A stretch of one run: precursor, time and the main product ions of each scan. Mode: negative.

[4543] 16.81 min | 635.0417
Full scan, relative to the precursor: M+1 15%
(141.0170,1000) (143.0212,252) (59.0133,239) (142.0203,181) (223.0201,29) (61.0175,26) (60.0166,22) (225.0243,15)

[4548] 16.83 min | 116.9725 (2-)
(59.0133,1000) (116.9725,85) (73.0291,68) (91.6320,47) (91.6344,19) (58.4327,18) (97.5132,16) (130.8393,15) (102.2384,15) (112.3563,15) (54.8227,14) (134.8579,14) (69.5579,13) (105.5463,13)

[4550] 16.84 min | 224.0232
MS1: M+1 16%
(59.0133,1000) (60.0166,486) (142.0203,217) (141.0170,111)

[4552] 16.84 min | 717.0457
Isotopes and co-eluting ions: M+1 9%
(141.0170,1000) (143.0211,199) (142.0203,177) (59.0132,166) (223.0200,48) (225.0244,17) (60.0166,14) (224.0235,13) (61.0175,13)

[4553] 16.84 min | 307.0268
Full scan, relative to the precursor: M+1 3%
(59.0133,1000) (141.0171,399) (143.0211,342) (61.0176,320) (60.0166,105) (142.0203,84)

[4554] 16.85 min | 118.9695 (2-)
(59.0133,1000) (76.9697,272) (118.9696,139) (94.9805,76) (71.0134,38) (117.0016,15) (60.9745,14) (101.0064,14) (61.0175,10) (114.0522,10) (89.0245,10)

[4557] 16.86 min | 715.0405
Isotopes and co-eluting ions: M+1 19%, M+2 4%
(141.0170,1000) (59.0132,140) (223.0201,56)

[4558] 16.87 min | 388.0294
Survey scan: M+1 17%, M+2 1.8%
(141.0171,1000) (59.0133,799) (142.0203,648) (60.0166,198)

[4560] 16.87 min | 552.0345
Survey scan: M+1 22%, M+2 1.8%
(141.0170,1000) (142.0203,394) (59.0133,269) (60.0166,46) (223.0200,18) (224.0236,12)

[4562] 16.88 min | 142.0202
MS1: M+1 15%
(59.0133,1000) (60.0166,996) (142.0201,14)

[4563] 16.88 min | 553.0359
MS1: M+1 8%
(141.0170,1000) (143.0211,309) (59.0133,292) (142.0203,198) (61.0175,39) (60.0166,24) (223.0200,16)

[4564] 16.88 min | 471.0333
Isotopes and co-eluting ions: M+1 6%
(141.0170,1000) (59.0133,543) (143.0211,408) (142.0203,202) (61.0175,85) (60.0166,54)

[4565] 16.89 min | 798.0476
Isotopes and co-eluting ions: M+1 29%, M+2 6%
(141.0170,1000) (142.0203,237) (59.0132,137) (223.0201,71) (224.0235,30) (305.0231,15) (60.0166,14)

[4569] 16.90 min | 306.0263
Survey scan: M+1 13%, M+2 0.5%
(59.0133,1000) (141.0170,398) (142.0203,370) (60.0166,325)

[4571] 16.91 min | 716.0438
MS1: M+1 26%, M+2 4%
(141.0170,1000) (142.0203,273) (59.0133,161) (223.0200,48) (224.0234,26) (60.0166,18)

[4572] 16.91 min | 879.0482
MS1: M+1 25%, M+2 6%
(141.0170,1000) (223.0200,118) (305.0231,38)

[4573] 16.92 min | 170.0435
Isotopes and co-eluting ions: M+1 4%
(88.0402,1000) (59.0133,48)

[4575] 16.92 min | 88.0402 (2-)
(88.0402,1000)

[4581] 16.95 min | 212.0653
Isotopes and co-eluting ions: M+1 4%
(88.0402,1000) (130.0622,176) (112.0516,20)

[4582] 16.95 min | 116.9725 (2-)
(59.0133,1000) (116.9725,119) (73.0291,62) (114.5525,18) (104.3395,17) (74.9615,16) (78.7730,16) (94.7218,15) (109.1351,15) (129.0251,14) (79.4492,14) (63.7660,14) (73.1774,14) (58.8746,13)

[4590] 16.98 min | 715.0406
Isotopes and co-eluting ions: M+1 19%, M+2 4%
(141.0170,1000) (59.0132,139) (223.0201,58)

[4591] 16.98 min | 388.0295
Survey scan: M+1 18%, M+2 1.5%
(141.0170,1000) (59.0133,807) (142.0203,660) (60.0166,182)

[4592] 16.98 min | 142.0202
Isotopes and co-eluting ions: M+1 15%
(59.0133,1000) (60.0167,944) (142.0203,19) (91.6329,11)

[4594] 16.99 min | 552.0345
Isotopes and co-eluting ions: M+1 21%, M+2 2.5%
(141.0170,1000) (142.0203,381) (59.0133,281) (60.0166,47) (223.0202,17) (224.0235,11)

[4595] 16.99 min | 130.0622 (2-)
(88.0402,1000)

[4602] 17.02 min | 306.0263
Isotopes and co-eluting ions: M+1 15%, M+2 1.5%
(59.0133,1000) (141.0170,411) (142.0203,381) (60.0166,353)

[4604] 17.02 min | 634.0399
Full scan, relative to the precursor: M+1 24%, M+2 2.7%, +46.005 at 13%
(141.0170,1000) (142.0203,323) (59.0133,236) (60.0166,35) (223.0200,30) (224.0235,17)

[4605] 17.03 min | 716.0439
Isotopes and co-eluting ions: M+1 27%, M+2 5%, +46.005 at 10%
(141.0170,1000) (142.0203,285) (59.0132,165) (223.0200,50) (224.0234,25) (60.0166,18)

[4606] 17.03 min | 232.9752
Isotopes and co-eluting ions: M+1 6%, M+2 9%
(59.0133,1000) (188.9857,65) (144.9958,16)

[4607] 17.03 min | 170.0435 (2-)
(88.0402,1000) (59.0133,61) (112.0517,21)

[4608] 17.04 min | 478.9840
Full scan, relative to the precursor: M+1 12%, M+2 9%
(232.9754,1000) (59.0133,912) (141.0170,333) (188.9857,249) (239.1823,36) (231.9783,11)

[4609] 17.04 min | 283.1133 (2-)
(88.0402,1000) (130.0622,300) (112.0517,60) (118.9696,44) (152.0442,25) (199.0703,21) (241.0920,14)

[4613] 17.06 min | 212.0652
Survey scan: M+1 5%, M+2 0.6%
(88.0402,1000) (130.0622,178) (112.0517,20)

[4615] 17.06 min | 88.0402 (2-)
(88.0402,1000)

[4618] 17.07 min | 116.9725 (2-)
(59.0133,1000) (116.9724,149) (73.0291,119) (91.6312,47) (91.6341,43) (111.2313,17) (76.8420,17) (122.0233,16) (74.9615,15) (65.4311,15) (73.1190,15) (111.2717,14) (50.9272,14) (67.8321,13)

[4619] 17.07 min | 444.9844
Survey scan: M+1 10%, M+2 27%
(116.9725,1000) (141.0170,125) (59.0133,62)

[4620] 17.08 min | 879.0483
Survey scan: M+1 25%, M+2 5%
(141.0170,1000) (223.0200,117) (305.0230,37)

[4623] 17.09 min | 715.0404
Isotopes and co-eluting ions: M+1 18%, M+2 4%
(141.0170,1000) (59.0132,142) (223.0200,60)

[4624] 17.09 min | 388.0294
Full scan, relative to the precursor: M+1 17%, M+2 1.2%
(141.0170,1000) (59.0133,811) (142.0203,688) (60.0166,200)

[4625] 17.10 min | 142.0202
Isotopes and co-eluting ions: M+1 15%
(59.0133,1000) (60.0166,963) (142.0204,17) (91.6324,11)

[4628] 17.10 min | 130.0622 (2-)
(88.0402,1000) (128.0356,12)

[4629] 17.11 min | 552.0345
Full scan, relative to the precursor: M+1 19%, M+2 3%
(141.0170,1000) (142.0203,401) (59.0133,289) (60.0166,44) (223.0202,17) (224.0234,13)

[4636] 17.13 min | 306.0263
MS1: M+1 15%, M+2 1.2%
(59.0133,1000) (142.0203,387) (141.0170,382) (60.0166,312)

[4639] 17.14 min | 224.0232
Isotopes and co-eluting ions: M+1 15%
(59.0133,1000) (60.0166,474) (142.0203,227) (141.0170,119)

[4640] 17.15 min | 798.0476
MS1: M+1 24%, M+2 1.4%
(141.0170,1000) (142.0203,239) (59.0132,141) (223.0200,74) (224.0234,29) (60.0166,13) (305.0230,13)

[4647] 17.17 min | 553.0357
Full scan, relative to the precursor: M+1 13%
(141.0170,1000) (143.0211,302) (59.0133,284) (142.0203,201) (61.0175,37) (60.0166,22) (223.0200,15) (225.0248,11)

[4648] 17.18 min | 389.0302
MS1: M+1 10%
(141.0170,1000) (59.0133,823) (143.0211,549) (142.0203,208) (61.0175,192) (60.0166,85)

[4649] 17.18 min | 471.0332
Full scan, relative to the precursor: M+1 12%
(141.0170,1000) (59.0133,560) (143.0211,400) (142.0203,199) (61.0175,96) (60.0166,51)

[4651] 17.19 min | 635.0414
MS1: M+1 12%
(141.0170,1000) (143.0212,257) (59.0133,246) (142.0203,186) (223.0201,28) (61.0175,25) (60.0166,21) (225.0242,15)

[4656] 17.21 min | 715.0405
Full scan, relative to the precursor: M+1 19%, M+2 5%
(141.0170,1000) (59.0132,142) (223.0200,60)

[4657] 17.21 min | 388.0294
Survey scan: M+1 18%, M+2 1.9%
(141.0170,1000) (59.0132,791) (142.0202,665) (60.0166,194)

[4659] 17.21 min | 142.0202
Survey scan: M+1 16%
(60.0166,1000) (59.0133,995) (142.0203,17)

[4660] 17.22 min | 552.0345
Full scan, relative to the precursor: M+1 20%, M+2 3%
(141.0170,1000) (142.0203,396) (59.0133,276) (60.0166,42) (223.0201,17) (224.0236,11)

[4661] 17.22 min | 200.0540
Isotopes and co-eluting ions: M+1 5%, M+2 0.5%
(118.0510,1000) (74.0244,336) (72.0087,24)

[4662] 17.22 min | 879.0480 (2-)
(141.0170,1000) (223.0200,121) (305.0230,36)

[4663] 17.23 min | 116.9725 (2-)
(59.0133,1000) (116.9725,112) (73.0290,86) (74.0244,19) (122.2117,17) (93.8213,15) (111.9175,15) (99.9260,15) (66.5677,15) (92.9939,14) (75.6269,13) (58.2843,12) (79.6218,12)

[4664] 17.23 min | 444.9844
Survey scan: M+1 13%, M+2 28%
(116.9725,1000) (141.0170,137) (59.0133,65)

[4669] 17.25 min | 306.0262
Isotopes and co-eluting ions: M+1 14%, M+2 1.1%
(59.0133,1000) (141.0170,412) (142.0203,383) (60.0166,323)

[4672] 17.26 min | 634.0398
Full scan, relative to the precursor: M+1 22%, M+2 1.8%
(141.0170,1000) (142.0203,330) (59.0132,228) (60.0166,31) (223.0200,30) (224.0233,17)

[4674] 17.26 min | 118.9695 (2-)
(59.0133,1000) (74.0244,902) (75.0277,873) (76.9697,419) (75.0214,159) (118.9696,118) (94.9806,99) (72.0087,57) (101.0065,38) (117.0014,31) (60.9745,26) (116.0143,24) (60.1947,23) (131.2616,22)

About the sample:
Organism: Mus musculus
Mass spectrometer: Thermo Exactive Plus Orbitrap
This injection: time: 9 h; treatment: cystine starvation plus LPS; method: HILIC, negative mode; material: bone marrow-derived macrophages; genotype: wild type; chromatography: HILIC; XBridge BEH Amide (150 x 2.1mm, 2.5um)
Dataset: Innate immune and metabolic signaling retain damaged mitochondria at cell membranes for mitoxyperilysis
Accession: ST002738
